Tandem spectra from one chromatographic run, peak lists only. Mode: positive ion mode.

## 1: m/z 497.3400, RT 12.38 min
m/z	intensity
184.0713	46
185.0405	6
478.3931	100
479.3591	72

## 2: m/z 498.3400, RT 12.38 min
m/z	intensity
184.0627	38
185.0833	13
186.0482	7
478.5660	5
479.3676	91
480.3595	100

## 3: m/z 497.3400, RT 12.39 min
m/z	intensity
184.1184	47
185.1050	5
478.4741	100
479.4069	62
480.1123	2

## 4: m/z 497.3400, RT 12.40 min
m/z	intensity
184.0907	48
185.0565	6
478.3914	100
479.3510	76
480.0718	3

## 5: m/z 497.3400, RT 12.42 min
m/z	intensity
184.0995	47
185.0808	5
478.4267	100
479.3671	65
480.0190	2

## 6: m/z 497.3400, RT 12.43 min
m/z	intensity
184.0924	24
185.0692	2
478.5834	100
479.3556	30

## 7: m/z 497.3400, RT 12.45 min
m/z	intensity
184.1123	51
185.0918	8
478.4381	88
479.3978	100
480.0520	4

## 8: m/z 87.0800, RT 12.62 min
m/z	intensity
55.0345	100
57.0606	12
69.0873	11

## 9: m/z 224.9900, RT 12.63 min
m/z	intensity
166.9716	12
168.1474	64
179.1504	4
180.1808	6
181.0015	43
193.0274	4
194.9531	19
196.9860	100
207.1375	4
210.1096	5

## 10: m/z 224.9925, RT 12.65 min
m/z	intensity
167.0478	10
168.1762	67
180.1997	5
181.0257	45
193.0481	6
194.9524	17
196.9941	100
197.9714	4
207.2598	5
210.0086	6

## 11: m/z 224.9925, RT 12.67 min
m/z	intensity
167.0555	11
168.1848	63
180.1992	6
181.0111	38
182.1365	3
193.0601	5
194.9714	19
196.9772	100
207.1845	3
210.1086	5

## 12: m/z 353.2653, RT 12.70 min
m/z	intensity
293.0811	50
297.3189	39
307.3020	43
308.3454	63
309.3434	68
310.3729	50
321.3633	75
323.0750	100
325.2863	75
335.3692	62

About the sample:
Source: Homo sapiens
MS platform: LTQ Orbitrap Velos (Thermo Scientific)
Sample: material: maternal plasma
Title: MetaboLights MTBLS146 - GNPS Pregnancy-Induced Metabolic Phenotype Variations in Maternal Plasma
